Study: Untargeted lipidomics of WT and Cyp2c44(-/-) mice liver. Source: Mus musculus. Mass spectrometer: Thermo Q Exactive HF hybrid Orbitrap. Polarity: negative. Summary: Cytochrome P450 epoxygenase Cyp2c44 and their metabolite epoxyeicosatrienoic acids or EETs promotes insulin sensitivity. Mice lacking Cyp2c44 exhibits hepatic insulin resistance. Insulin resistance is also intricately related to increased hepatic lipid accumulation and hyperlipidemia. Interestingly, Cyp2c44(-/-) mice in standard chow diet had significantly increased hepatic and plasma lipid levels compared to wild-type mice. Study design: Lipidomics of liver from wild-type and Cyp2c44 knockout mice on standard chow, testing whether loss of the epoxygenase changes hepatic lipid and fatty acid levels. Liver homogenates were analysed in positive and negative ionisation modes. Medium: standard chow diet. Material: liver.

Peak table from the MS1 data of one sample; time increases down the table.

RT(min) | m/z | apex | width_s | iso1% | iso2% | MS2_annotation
5.74 | 401.1430 | 5.7e6 | 5 | 27 | 5 |
5.74 | 356.2811 | 5.1e6 | 4 | 22 | - |
5.74 | 347.2233 | 3.8e6 | 4 | 23 | - | C21H31O4-
5.74 | 702.3599 | 2.1e6 | 4 | 57 | - |
5.74 | 231.9318 | 1.9e6 | 6 | - | - |
5.74 | 383.3174 | 1.9e6 | 5 | 23 | - | C23H43O4-
5.74 | 525.4163 | 1.7e6 | 8 | 34 | - |
5.76 | 271.2281 | 1.8e7 | 4 | 18 | - | C16H31O3-
5.76 | 504.3101 | 7.1e6 | 5 | 31 | 5 | LPE 20:2, C25H48NO7P [M-H]-
5.76 | 481.3902 | 1.6e6 | 6 | 35 | - |
5.78 | 410.2741 | 1.5e7 | 4 | 26 | - |
5.80 | 436.2839 | 2.0e7 | 5 | 24 | 4 | C21H43NO6P-
5.80 | 389.2473 | 1.9e7 | 4 | 23 | 31 |
5.80 | 426.3023 | 3.4e6 | 4 | 36 | - | C27H41NO3 [M-H]-
5.80 | 466.2942 | 3.2e6 | 8 | 25 | - | LPE 17:0, C22H46NO7P [M-H]-
5.82 | 599.3204 | 4.8e7 | 6 | 31 | 7 |
5.82 | 554.3464 | 2.9e7 | 4 | 29 | 6 |
5.85 | 524.2999 | 1.2e7 | 5 | 28 | 5 | LPS 18:0, C24H48NO9P [M-H]-
5.85 | 339.2336 | 6.6e6 | 5 | 24 | - | C23H31O2-
5.87 | 312.2553 | 8.8e6 | 4 | 20 | - | C18H35NO3 [M-H]-
5.87 | 552.3679 | 3.3e6 | 4 | 33 | - |
5.89 | 277.2177 | 5.3e7 | 4 | 20 | - |
5.89 | 474.3016 | 2.8e7 | 4 | 33 | - |
5.89 | 390.2691 | 2.8e7 | 4 | 22 | - |
5.89 | 467.3745 | 1.1e7 | 5 | 30 | - | C28H51O5-
5.89 | 377.1433 | 7.5e6 | 4 | 23 | - |
5.89 | 697.3570 | 5.6e6 | 5 | 37 | 10 |
5.89 | 444.3124 | 3.3e6 | 4 | 29 | - |
5.89 | 479.2835 | 2.9e6 | 3 | - | - |
5.89 | 654.3597 | 2.9e6 | 4 | 58 | - |
5.89 | 438.2996 | 2.8e6 | 5 | 30 | - |
5.89 | 323.2234 | 2.8e6 | 4 | - | - | C19H31O4-
5.89 | 423.3487 | 2.7e6 | 4 | 32 | - | C26H47O4-
5.89 | 493.3904 | 2.6e6 | 5 | 32 | - | C30H53O5-
5.89 | 231.9318 | 2.1e6 | 6 | - | - |
5.89 | 245.1032 | 2.0e6 | 6 | 13 | - | C11H17O6-
5.89 | 525.4165 | 1.9e6 | 35 | - | - | C31H57O6-
5.89 | 273.0983 | 1.7e6 | 21 | 13 | - | C12H17O7-
5.89 | 319.2284 | 1.7e6 | 4 | - | - |
5.89 | 265.1482 | 1.7e6 | 4 | - | - |
5.91 | 399.2757 | 6.1e6 | 5 | - | - | C22H39O6-
5.91 | 382.2970 | 6.1e6 | 5 | 25 | - |
5.92 | 462.2998 | 4.3e6 | 5 | 22 | - | C23H45NO6P-
5.94 | 466.2943 | 1.8e7 | 5 | 25 | 4 |
5.94 | 389.2473 | 5.9e6 | 4 | - | - |
5.96 | 297.2443 | 3.2e7 | 8 | 20 | 2 |
5.96 | 333.2211 | 2.0e6 | 5 | - | - |
5.98 | 534.3207 | 5.8e6 | 5 | 29 | - |
6.00 | 618.3949 | 6.2e6 | 6 | 39 | - |
6.00 | 338.2711 | 5.3e6 | 5 | 21 | - |
6.00 | 362.1555 | 4.8e6 | 6 | 21 | - |
6.00 | 664.4008 | 2.4e6 | 5 | 38 | - |
6.01 | 271.2283 | 3.3e6 | 6 | 18 | - | C16H31O3-
6.01 | 511.3049 | 2.3e6 | 7 | - | - |
6.07 | 378.3018 | 8.3e6 | 4 | 25 | - |
6.07 | 315.2337 | 5.3e6 | 4 | - | - |
6.07 | 450.3018 | 4.5e6 | 4 | 33 | - | C29H40NO3-
6.07 | 508.3049 | 3.5e6 | 4 | 28 | - | C29H43NNaO5-
6.07 | 643.4735 | 3.2e6 | 4 | - | - |
6.09 | 440.3173 | 1.3e7 | 4 | 34 | - | C28H42NO3-
6.09 | 326.2709 | 7.4e6 | 5 | - | - |
6.09 | 427.1584 | 4.2e6 | 7 | 34 | - |
6.09 | 522.3205 | 2.1e6 | 4 | - | - | C25H49NO8P-
6.09 | 492.3102 | 1.7e6 | 6 | - | - |
6.09 | 472.3647 | 1.6e6 | 5 | - | - |
6.10 | 327.2335 | 1.3e9 | 5 | 25 | 3 |
6.10 | 655.4728 | 3.8e8 | 5 | 49 | 13 | C44H63O4-
6.10 | 373.2388 | 2.9e7 | 5 | 26 | 4 | C23H33O4-
6.10 | 568.3617 | 2.7e7 | 5 | 28 | 6 |
6.10 | 283.2434 | 1.6e7 | 5 | 20 | - |
6.10 | 850.5976 | 6.3e6 | 4 | 66 | - |
6.10 | 395.2205 | 3.7e6 | 6 | 24 | - | C23H32NaO4-
6.12 | 323.2601 | 3.0e6 | 4 | - | - |
6.12 | 476.3168 | 2.9e6 | 4 | - | - |
6.12 | 677.4548 | 1.8e6 | 5 | 58 | - | C44H62NaO4-
6.14 | 426.3020 | 1.8e7 | 4 | 30 | - |
6.16 | 363.2106 | 8.0e6 | 5 | 25 | 34 |
6.16 | 366.3015 | 5.2e6 | 5 | 22 | - | C22H40NO3-
6.16 | 231.9317 | 1.8e6 | 10 | - | - |
6.18 | 297.2442 | 2.2e7 | 5 | 20 | - | C18H33O3-
6.18 | 437.3640 | 2.8e6 | 7 | 33 | - |
6.18 | 449.3641 | 2.1e6 | 5 | 29 | - | C28H49O4-
6.20 | 538.3157 | 4.6e6 | 3 | 28 | - | C25H49NO9P-
6.20 | 481.3904 | 2.1e6 | 13 | 33 | - |
6.20 | 455.3750 | 1.7e6 | 7 | 30 | - | C27H51O5-
6.21 | 352.2865 | 3.3e6 | 6 | 21 | - |
6.21 | 618.3950 | 2.2e6 | 5 | 36 | - |
6.21 | 585.3581 | 1.7e6 | 4 | 33 | - |
6.25 | 480.3100 | 2.3e7 | 8 | 26 | 5 |
6.27 | 381.3381 | 1.1e7 | 5 | 25 | - |
6.29 | 439.3796 | 9.4e6 | 5 | 32 | - | C27H51O4-
6.30 | 568.3618 | 2.8e8 | 5 | 31 | 6 |
6.30 | 1091.7265 | 1.7e7 | 4 | 61 | 20 |
6.30 | 253.2175 | 1.1e7 | 7 | 18 | - |
6.30 | 386.2740 | 1.1e7 | 4 | 24 | - | C21H41NO3S [M-H]-
6.30 | 506.3252 | 2.2e6 | 5 | - | - |
6.32 | 303.2336 | 4.6e8 | 5 | 22 | 2 |
6.32 | 607.4731 | 9.7e7 | 5 | 45 | 11 | C40H63O4-
6.32 | 826.5975 | 3.4e6 | 4 | - | - |
6.32 | 465.3951 | 2.0e6 | 7 | 30 | - | C29H53O4-
6.32 | 631.4732 | 1.7e6 | 5 | 42 | - | C42H63O4-
6.34 | 392.3177 | 9.3e6 | 4 | 26 | - |
6.34 | 349.2390 | 8.8e6 | 5 | 23 | - | C21H33O4-
6.36 | 411.3485 | 7.8e6 | 6 | 27 | - | C25H47O4-
6.36 | 594.3777 | 6.9e6 | 4 | 33 | - | LPC 20:1, C28H56NO7P [M+HCOO]-
6.37 | 453.3956 | 8.9e6 | 4 | 32 | - |
6.37 | 633.4880 | 8.6e6 | 3 | - | - |
6.37 | 297.2443 | 8.1e6 | 5 | 20 | - | C18H33O3-
6.37 | 351.2547 | 5.4e6 | 4 | 22 | - |
6.37 | 564.3306 | 4.7e6 | 5 | 29 | - |
6.37 | 495.4060 | 4.0e6 | 11 | 36 | - |
6.37 | 365.2465 | 3.8e6 | 4 | - | - |
6.37 | 353.1432 | 1.9e6 | 7 | 23 | 10 |
6.37 | 375.2754 | 1.9e6 | 4 | - | - |
6.37 | 469.3902 | 1.8e6 | 17 | 33 | - | C28H53O5-
6.37 | 463.3798 | 1.6e6 | 6 | 28 | - |
6.37 | 553.4483 | 1.5e6 | 37 | 36 | - | C33H61O6-
6.39 | 465.2989 | 3.1e7 | 4 | 27 | 5 | C23H46O7P-
6.39 | 508.3408 | 2.9e6 | 5 | 29 | - |
6.41 | 329.2493 | 1.7e8 | 5 | 24 | 3 | C22H33O2-
6.41 | 659.5040 | 3.1e7 | 4 | 49 | 13 |
6.41 | 412.2896 | 2.8e7 | 4 | 27 | 3 |
6.41 | 451.3798 | 6.8e6 | 7 | 32 | - |
6.41 | 375.2546 | 5.1e6 | 5 | 24 | - | C23H35O4-
6.41 | 365.2258 | 4.3e6 | 4 | - | - |
6.41 | 429.1745 | 2.9e6 | 4 | - | - |
6.42 | 961.6272 | 1.9e7 | 4 | 55 | 17 | C46H95N2O14P2-
6.42 | 1442.9441 | 2.2e6 | 4 | 79 | - |
6.44 | 480.3098 | 3.8e8 | 6 | 26 | 5 |
6.44 | 685.5415 | 1.2e7 | 4 | 46 | - |
6.44 | 391.2628 | 9.9e6 | 3 | - | - |
6.44 | 772.4776 | 3.3e6 | 5 | 41 | - |
6.44 | 342.2474 | 1.5e6 | 8 | - | - |
6.46 | 255.2330 | 4.1e6 | 5 | 18 | - |
6.46 | 662.4400 | 3.0e6 | 5 | 41 | - |
6.46 | 669.5308 | 2.1e6 | 4 | - | - | C39H73O8-
6.46 | 469.3179 | 2.0e6 | 5 | 26 | - |
6.46 | 455.4118 | 1.8e6 | 11 | 27 | - |
6.46 | 285.2437 | 1.6e6 | 4 | - | - |
6.46 | 836.6026 | 1.5e6 | 4 | 58 | - |
6.47 | 313.2392 | 8.2e7 | 5 | 19 | 2 | C18H33O4-
6.47 | 401.2912 | 6.0e7 | 5 | 24 | 4 |
6.47 | 506.3251 | 2.9e7 | 4 | 26 | 4 |
6.47 | 635.5255 | 2.1e7 | 4 | 44 | 11 |
6.47 | 437.2911 | 7.0e6 | 4 | - | - |
6.47 | 395.3533 | 6.8e6 | 5 | 25 | - |
6.47 | 379.1589 | 4.5e6 | 7 | 27 | - |
6.47 | 578.3464 | 3.1e6 | 5 | 32 | - | C28H53NO9P-
6.47 | 548.2976 | 2.6e6 | 8 | 25 | - |
6.49 | 279.2332 | 3.5e8 | 5 | 20 | 2 |
6.49 | 559.4729 | 6.1e7 | 5 | 41 | 9 |
6.49 | 325.2391 | 2.9e7 | 5 | 22 | 3 | C19H33O4-
6.49 | 609.5112 | 4.9e6 | 4 | 36 | - | C37H69O6-
6.49 | 375.2755 | 3.5e6 | 4 | - | - |
6.51 | 445.2814 | 3.0e6 | 5 | 27 | - | C23H41O8-
6.53 | 397.3694 | 2.2e6 | 5 | 31 | - | C25H49O3-
6.53 | 399.2760 | 1.6e6 | 5 | 24 | - |
6.55 | 339.2547 | 2.7e6 | 8 | 21 | - | C20H35O4-
6.56 | 409.2967 | 1.4e7 | 4 | 26 | - | C24H41O5-
6.56 | 437.2915 | 8.0e6 | 6 | 28 | - | C25H41O6-
6.56 | 425.3645 | 6.3e6 | 4 | 30 | - |
6.58 | 391.2632 | 1.8e7 | 4 | 23 | 32 |
6.58 | 354.3022 | 6.4e6 | 6 | - | - |
6.58 | 369.2654 | 4.7e6 | 7 | 23 | - | C21H37O5-
6.58 | 582.3780 | 3.4e6 | 6 | 33 | - | LPC 19:0, C27H56NO7P [M+HCOO]-
6.58 | 463.2900 | 2.4e6 | 8 | 28 | - |
6.64 | 402.3022 | 7.3e6 | 4 | 26 | - | C25H40NO3-
6.65 | 329.2495 | 3.8e7 | 5 | 25 | 3 |
6.65 | 685.5206 | 7.1e6 | 3 | 50 | - |
6.65 | 381.2655 | 4.3e6 | 5 | 24 | - | C22H37O5-
6.65 | 659.5050 | 3.9e6 | 4 | - | - | C44H67O4-
6.65 | 365.2259 | 3.7e6 | 4 | - | - |
6.67 | 355.2652 | 4.6e7 | 5 | 26 | 3 |
6.67 | 380.3178 | 8.1e6 | 4 | 26 | - | C23H42NO3-
6.67 | 481.2996 | 7.8e6 | 4 | 33 | 6 |
6.67 | 711.5370 | 5.5e6 | 4 | 53 | - | C48H71O4-
6.67 | 391.2419 | 4.0e6 | 4 | - | - |
6.69 | 299.2600 | 1.1e7 | 4 | 20 | - |
6.69 | 554.3828 | 2.3e6 | 4 | 35 | - |
6.71 | 428.3175 | 2.1e7 | 4 | 30 | - |
6.71 | 582.3779 | 1.4e7 | 4 | 34 | 6 | LPC 19:0, C27H56NO7P [M+HCOO]-
6.71 | 509.4215 | 1.0e7 | 12 | 35 | - | C31H57O5-
6.71 | 494.3259 | 7.1e6 | 5 | 28 | - | LPE 19:0, C24H50NO7P [M-H]-
6.71 | 469.3175 | 4.5e6 | 5 | 28 | - |
6.71 | 405.1749 | 3.6e6 | 5 | 30 | - |
6.71 | 383.2812 | 3.2e6 | 4 | - | - |
6.71 | 848.5308 | 2.2e6 | 4 | - | - |
6.71 | 567.4632 | 2.2e6 | 21 | 40 | - | C34H63O6-
6.71 | 483.3333 | 1.9e6 | 4 | - | - |
6.71 | 231.9319 | 1.7e6 | 8 | - | - |
6.72 | 305.2495 | 4.9e7 | 4 | 22 | - | C20H34O2 [M-H]-
6.72 | 464.3150 | 1.8e7 | 5 | 26 | - | C23H47NO6P-
6.72 | 351.2550 | 3.0e6 | 4 | - | - | C21H35O4-
6.74 | 325.2758 | 6.0e6 | 4 | 23 | - |
6.74 | 874.5469 | 1.7e6 | 4 | 56 | 18 |
6.76 | 561.3582 | 6.9e6 | 5 | 32 | - | C28H53N2O7S-
6.76 | 551.3303 | 5.0e6 | 5 | 32 | 36 |
6.80 | 577.3453 | 1.1e7 | 6 | 38 | 38 |
6.80 | 587.3739 | 7.5e6 | 5 | 34 | - |
6.80 | 368.3177 | 2.9e6 | 3 | - | - | C22H42NO3-
6.80 | 477.3051 | 1.6e6 | 6 | - | - |
6.82 | 494.3261 | 1.1e7 | 6 | 28 | 5 | LPE 19:0, C24H50NO7P [M-H]-
6.82 | 466.3310 | 3.5e6 | 5 | 26 | - |
6.82 | 604.3641 | 3.2e6 | 5 | 36 | - |
6.86 | 786.4943 | 6.9e6 | 5 | 48 | 13 | C41H73NO11P-
6.90 | 394.3333 | 8.2e6 | 4 | 25 | - | C24H44NO3-
6.90 | 299.2601 | 4.0e6 | 6 | 20 | - | C18H35O3-
6.90 | 463.2900 | 3.5e6 | 6 | 30 | - |
6.91 | 331.2652 | 4.7e7 | 5 | 24 | - | C22H35O2-
6.91 | 305.2496 | 8.1e6 | 5 | 22 | - |
6.91 | 463.3438 | 6.4e6 | 5 | 30 | - |
6.91 | 353.2707 | 3.7e6 | 6 | 23 | - | C21H37O4-
6.91 | 367.2415 | 2.8e6 | 5 | - | - |
6.91 | 431.1905 | 2.7e6 | 5 | 30 | - |
6.91 | 377.2709 | 2.3e6 | 5 | 28 | - |
6.91 | 497.4220 | 2.1e6 | 9 | 34 | - | C30H57O5-
6.91 | 477.3050 | 2.0e6 | 5 | 31 | - |
6.91 | 523.4377 | 2.0e6 | 6 | 36 | - |
6.91 | 479.4113 | 2.0e6 | 8 | 33 | - | C30H55O4-
6.95 | 481.4269 | 7.4e6 | 6 | 34 | - | C30H57O4-
6.97 | 423.3853 | 1.6e7 | 5 | 30 | - |
6.97 | 834.5511 | 2.0e6 | 9 | 47 | 14 |
6.97 | 425.4023 | 1.5e6 | 6 | 32 | - |
6.99 | 469.3175 | 1.0e7 | 4 | - | - | C26H45O7-
6.99 | 681.4029 | 4.6e6 | 4 | 42 | - |
6.99 | 355.1591 | 4.3e6 | 6 | 24 | 12 |
6.99 | 453.3230 | 3.5e6 | 4 | - | - |
6.99 | 341.3068 | 2.9e6 | 5 | 22 | - | C21H41O3-
6.99 | 405.3018 | 2.7e6 | 4 | 28 | - | C25H41O4-
6.99 | 339.2546 | 2.5e6 | 8 | 22 | - | C20H35O4-
6.99 | 575.3737 | 1.7e6 | 4 | - | - | C29H55N2O7S-
7.00 | 511.4733 | 1.1e7 | 4 | - | - | C32H63O4-
7.00 | 826.4885 | 1.6e6 | 6 | 43 | - |
7.02 | 255.2332 | 6.9e7 | 5 | 18 | 1 |
7.02 | 357.2806 | 5.2e7 | 4 | 26 | 3 |
7.02 | 301.2391 | 8.8e6 | 4 | 19 | - | C17H33O4-
7.02 | 495.4427 | 4.3e6 | 6 | 34 | - | C31H59O4-
7.02 | 715.5679 | 3.2e6 | 4 | 53 | - | C48H75O4-
7.02 | 537.4533 | 2.8e6 | 10 | 35 | - | C33H61O5-
7.04 | 453.3954 | 1.9e7 | 5 | 34 | 5 | C28H53O4-
7.04 | 537.4891 | 1.0e7 | 4 | - | - | C34H65O4-
7.04 | 493.4267 | 6.9e6 | 4 | 32 | - |
7.04 | 639.5363 | 3.2e6 | 3 | - | - | C42H71O4-
7.04 | 403.2860 | 2.5e6 | 5 | 28 | - | C25H39O4-
7.06 | 596.3932 | 1.9e7 | 5 | 33 | 7 | LPC 20:0, C28H58NO7P [M+HCOO]-
7.07 | 281.2489 | 2.8e8 | 4 | 19 | 2 |
7.07 | 563.5043 | 5.7e7 | 4 | 41 | 8 |
7.07 | 327.2547 | 2.8e7 | 6 | 21 | 3 | C19H35O4-
7.07 | 462.3268 | 1.9e6 | 4 | - | - |
7.09 | 491.3204 | 5.3e6 | 4 | 31 | - | C29H47O4S-
7.09 | 381.1744 | 2.6e6 | 9 | 29 | - |
7.09 | 794.4987 | 2.4e6 | 11 | 47 | - |
7.09 | 601.4115 | 1.6e6 | 3 | - | - |
7.09 | 813.4732 | 1.6e6 | 6 | 61 | - | PG 40:10, C46H71O10P [M-H]-
7.11 | 403.3071 | 4.5e6 | 3 | - | - |
7.13 | 465.3045 | 1.4e9 | 4 | 31 | 3 |
7.13 | 468.3032 | 1.7e7 | 4 | - | - |
7.13 | 823.6173 | 6.5e6 | 3 | 42 | 18 |
7.13 | 533.2916 | 2.6e6 | 5 | 29 | - |
7.13 | 747.5618 | 2.3e6 | 3 | - | - |
7.13 | 437.4007 | 2.0e6 | 10 | - | - |
7.18 | 341.2704 | 1.3e7 | 3 | 22 | - | C20H37O4-
7.18 | 508.3411 | 1.2e7 | 7 | 29 | 5 | LPE 20:0, C25H52NO7P [M-H]-
7.18 | 863.4874 | 2.1e6 | 5 | 60 | - |
7.18 | 832.5364 | 1.9e6 | 6 | 51 | - |
7.18 | 407.1902 | 1.7e6 | 5 | 25 | - |
7.21 | 467.4107 | 9.9e6 | 5 | 32 | - |
7.21 | 307.2651 | 9.3e6 | 5 | 22 | - |
7.21 | 551.4690 | 7.7e6 | 6 | 37 | 9 | C34H63O5-
7.21 | 403.3072 | 3.9e6 | 5 | 24 | - | C22H43O6-
7.21 | 762.5359 | 3.7e6 | 3 | 47 | - |
7.21 | 665.5729 | 2.3e6 | 3 | - | - | C41H77O6-
7.21 | 355.3226 | 2.1e6 | 6 | 21 | - | C22H43O3-
7.21 | 507.4422 | 2.0e6 | 5 | 27 | - |
7.21 | 439.4165 | 1.8e6 | 5 | 26 | - |
7.22 | 736.5203 | 3.0e7 | 5 | 47 | 14 |
7.22 | 393.2788 | 2.3e7 | 5 | 23 | 31 |
7.24 | 839.4884 | 3.4e7 | 5 | 53 | 16 | PG 42:11, C48H73O10P [M-H]-
7.30 | 479.3209 | 3.8e6 | 6 | 30 | - | C28H47O4S-
7.30 | 866.5565 | 2.8e6 | 6 | 52 | - | C47H81NO11P-
7.30 | 467.3209 | 2.7e6 | 6 | 33 | 6 |
7.30 | 882.5524 | 1.9e6 | 6 | 54 | - |
7.30 | 788.5103 | 1.8e6 | 5 | 42 | - | C41H75NO11P-
7.32 | 815.4889 | 7.2e6 | 6 | 53 | 16 |
7.32 | 923.5074 | 6.4e6 | 5 | 49 | 15 | C45H81O15P2-
7.32 | 922.6043 | 1.5e6 | 6 | 48 | - |
7.34 | 834.5521 | 5.1e6 | 7 | 45 | 13 | C43H81NO12P-
7.36 | 576.4304 | 3.2e6 | 8 | 35 | - |
7.38 | 620.4566 | 2.8e6 | 5 | 38 | 9 |
7.40 | 865.5037 | 1.8e8 | 6 | 56 | 17 |
7.40 | 589.3893 | 4.1e6 | 5 | 33 | 7 | C30H57N2O7S-
7.40 | 615.4048 | 2.5e6 | 5 | 34 | - |
7.41 | 492.3464 | 1.7e6 | 6 | - | - | C25H51NO6P-
7.43 | 860.5679 | 5.2e6 | 6 | 48 | 20 |
7.48 | 818.5565 | 3.9e6 | 6 | 47 | 14 |
7.49 | 523.4738 | 3.6e6 | 5 | 38 | 8 | C33H63O4-
7.49 | 494.3620 | 2.5e6 | 6 | 29 | - | C25H53NO6P-
7.51 | 841.5039 | 1.9e7 | 5 | 55 | 17 | PG 42:10, C48H75O10P [M-H]-
7.51 | 465.4316 | 9.6e6 | 5 | 36 | - |
7.51 | 791.4883 | 6.3e6 | 5 | 48 | 15 | PG 38:7, C44H73O10P [M-H]-
7.51 | 917.5407 | 1.5e6 | 6 | 53 | - | C47H83O15P [M-H]-
7.53 | 867.5187 | 2.5e7 | 6 | 55 | 17 |
7.53 | 537.4897 | 2.3e6 | 5 | 34 | - |
7.53 | 535.4738 | 2.0e6 | 7 | 39 | - | C34H63O4-
7.57 | 495.4425 | 6.3e6 | 5 | 32 | 7 | C31H59O4-
7.57 | 588.4307 | 1.9e6 | 18 | 37 | - |
7.57 | 605.4059 | 1.7e6 | 5 | 37 | - | C35H57O8-
7.59 | 817.5040 | 5.9e7 | 8 | 52 | - |
7.59 | 828.4824 | 2.1e6 | 5 | 50 | - | PS 40:9, C46H72NO10P [M-H]-
7.61 | 624.4249 | 4.5e6 | 6 | 35 | - |
7.61 | 874.5824 | 1.8e6 | 6 | 53 | 17 |
7.65 | 590.4461 | 9.6e7 | 4 | 36 | 8 |
7.65 | 764.5515 | 9.7e6 | 4 | 49 | 15 |
7.65 | 634.4721 | 9.1e6 | 3 | 36 | - |
7.65 | 479.3568 | 4.6e6 | 4 | 34 | - |
7.65 | 865.5033 | 4.3e6 | 4 | 55 | - |
7.65 | 651.4480 | 2.8e6 | 5 | 49 | 12 |
7.65 | 383.1902 | 2.8e6 | 6 | - | - |
7.65 | 879.5034 | 2.4e6 | 5 | 54 | - |
7.65 | 231.9318 | 1.7e6 | 13 | - | - |
7.65 | 767.4872 | 1.6e6 | 7 | 52 | - | PG 36:5, C42H73O10P [M-H]-
7.65 | 593.4468 | 1.6e6 | 3 | - | - |
7.66 | 867.5190 | 5.6e7 | 4 | 57 | 23 | PG 44:11, C50H77O10P [M-H]-
7.66 | 843.5193 | 3.5e7 | 5 | 52 | 16 | PG 42:9, C48H77O10P [M-H]-
7.66 | 309.2807 | 3.3e7 | 5 | 23 | 3 |
7.66 | 283.2647 | 1.8e7 | 5 | 19 | - |
7.66 | 616.4614 | 5.9e6 | 6 | 42 | - |
7.66 | 593.5514 | 4.8e6 | 4 | 43 | - | C38H73O4-
7.66 | 479.4473 | 4.2e6 | 4 | 32 | - |
7.66 | 619.5669 | 4.2e6 | 4 | 47 | - | C40H75O4-
7.66 | 355.2861 | 4.1e6 | 5 | 24 | - | C21H39O4-
7.66 | 901.5455 | 3.6e6 | 6 | 52 | 19 |
7.66 | 593.5154 | 3.4e6 | 7 | 40 | - | C37H69O5-
7.66 | 567.5358 | 2.6e6 | 3 | - | - | C36H71O4-
7.66 | 917.5403 | 1.9e6 | 5 | 46 | 22 | C47H82O15P-
7.66 | 782.4770 | 1.8e6 | 5 | 55 | - | PE 40:10, C45H70NO8P [M-H]-
7.66 | 665.4275 | 1.6e6 | 5 | 40 | - | C37H61O10-
7.68 | 866.5562 | 5.7e6 | 6 | 36 | 24 |
7.68 | 329.2704 | 2.5e6 | 5 | 20 | - |
7.68 | 929.5195 | 1.8e6 | 4 | 57 | - | PI 42:10, C51H79O13P [M-H]-
7.70 | 793.5037 | 3.6e7 | 6 | 50 | 13 | PG 38:6, C44H75O10P [M-H]-
7.70 | 819.5187 | 2.2e7 | 4 | 53 | 15 | PG 40:7, C46H77O10P [M-H]-
7.70 | 743.4874 | 6.1e6 | 4 | 46 | 12 | PG 34:3, C40H73O10P [M-H]-
7.70 | 896.5448 | 5.7e6 | 4 | 58 | 18 | PC 42:11, C50H78NO8P [M+HCOO]-
7.70 | 509.4578 | 5.4e6 | 4 | 35 | - | C32H61O4-
7.70 | 842.5564 | 4.2e6 | 5 | 43 | - |
7.70 | 805.5026 | 3.0e6 | 4 | 52 | - | PG 39:7, C45H75O10P [M-H]-
7.70 | 383.3538 | 2.2e6 | 7 | 27 | - | C24H47O3-
7.71 | 560.4355 | 4.8e7 | 4 | 35 | 6 | C31H62NO5S-
7.71 | 602.4463 | 4.2e7 | 4 | 38 | - |
7.71 | 572.4354 | 1.3e7 | 4 | 36 | 7 |
7.71 | 814.5032 | 5.9e6 | 4 | 53 | - |
7.71 | 397.3692 | 1.7e6 | 12 | 24 | - | C25H49O3-
7.73 | 854.4988 | 2.1e7 | 4 | 71 | 23 |
7.73 | 699.4329 | 8.0e6 | 5 | 42 | 11 |
7.73 | 683.4378 | 4.9e6 | 5 | 38 | 10 | C37H63O11-
7.73 | 826.5617 | 3.3e6 | 5 | 50 | 14 |
7.75 | 778.5039 | 5.5e6 | 10 | 49 | - |
7.77 | 604.4616 | 8.0e7 | 9 | 36 | 8 |
7.77 | 769.5036 | 7.9e6 | 4 | 49 | 12 | PG 36:4, C42H75O10P [M-H]-
7.79 | 872.5459 | 1.3e7 | 5 | 53 | 16 |
7.79 | 808.4936 | 7.6e6 | 5 | 50 | 15 | PE 42:11, C47H72NO8P [M-H]-
7.79 | 804.5198 | 3.9e6 | 6 | 50 | - |
7.79 | 633.4371 | 3.0e6 | 9 | 38 | - |
7.79 | 780.5179 | 2.4e6 | 7 | 43 | - |
7.79 | 862.5828 | 2.4e6 | 8 | 50 | - |
7.79 | 806.5345 | 2.2e6 | 8 | 44 | 13 |
7.79 | 565.5202 | 1.8e6 | 5 | 39 | - |
7.79 | 536.3884 | 1.7e6 | 5 | 36 | - |
7.80 | 901.5458 | 3.7e6 | 5 | 47 | 17 |
7.80 | 905.5196 | 3.1e6 | 4 | 55 | - | PI 40:8, C49H79O13P [M-H]-
7.82 | 922.5613 | 1.8e7 | 4 | 58 | 18 | PC 44:12, C52H80NO8P [M+HCOO]-
7.84 | 830.4985 | 1.5e7 | 4 | 52 | 16 | PS 40:8, C46H74NO10P [M-H]-
7.84 | 817.5040 | 2.0e6 | 4 | 64 | - |
7.86 | 819.5195 | 4.4e7 | 6 | 51 | 15 | PG 40:7, C46H77O10P [M-H]-
7.86 | 822.5300 | 9.9e6 | 5 | 46 | - |
7.86 | 842.5562 | 2.4e6 | 6 | 54 | - | C44H80NO9P [M+HCOO]-
7.86 | 643.4363 | 1.9e6 | 5 | 34 | - |
7.86 | 681.4224 | 1.9e6 | 9 | - | - |
7.88 | 574.4511 | 5.0e7 | 8 | 36 | 7 |
7.88 | 617.4207 | 2.3e6 | 4 | 35 | - |
7.90 | 618.4770 | 3.3e7 | 6 | 39 | 8 |
7.90 | 784.4935 | 1.9e7 | 6 | 50 | 14 | PE 40:9, C45H72NO8P [M-H]-
7.90 | 616.4617 | 2.3e6 | 15 | - | - |
7.90 | 845.5346 | 1.6e6 | 7 | - | - |
7.92 | 834.5091 | 1.5e7 | 5 | 55 | 16 | PE 44:12, C49H74NO8P [M-H]-
7.92 | 881.5193 | 7.6e6 | 7 | 53 | 16 | PI 38:6, C47H79O13P [M-H]-
7.92 | 565.5204 | 2.4e6 | 5 | 43 | 9 |
7.93 | 898.5612 | 3.0e7 | 4 | 57 | 17 | PC 42:10, C50H80NO8P [M+HCOO]-
7.93 | 855.5033 | 1.4e7 | 4 | 52 | 25 |
7.93 | 798.5303 | 5.9e6 | 7 | 46 | 14 |
7.93 | 806.4985 | 3.5e6 | 4 | 47 | - |
7.95 | 507.4784 | 8.1e6 | 6 | 36 | 7 |
7.95 | 734.4774 | 7.9e6 | 4 | 48 | 12 | PE 36:6, C41H70NO8P [M-H]-
7.95 | 795.5198 | 5.4e6 | 6 | 53 | 15 | PG 38:5, C44H77O10P [M-H]-
7.95 | 924.5767 | 2.1e6 | 4 | 61 | - | PC 44:11, C52H82NO8P [M+HCOO]-
7.97 | 824.5457 | 4.1e7 | 6 | 49 | 14 | PC 36:5, C44H78NO8P [M+HCOO]-
7.97 | 822.5318 | 1.4e7 | 6 | 46 | - |
7.97 | 780.4829 | 3.2e6 | 8 | 48 | 15 | PS 36:5, C42H72NO10P [M-H]-
7.97 | 743.4881 | 2.3e6 | 6 | 44 | - | PG 34:3, C40H73O10P [M-H]-
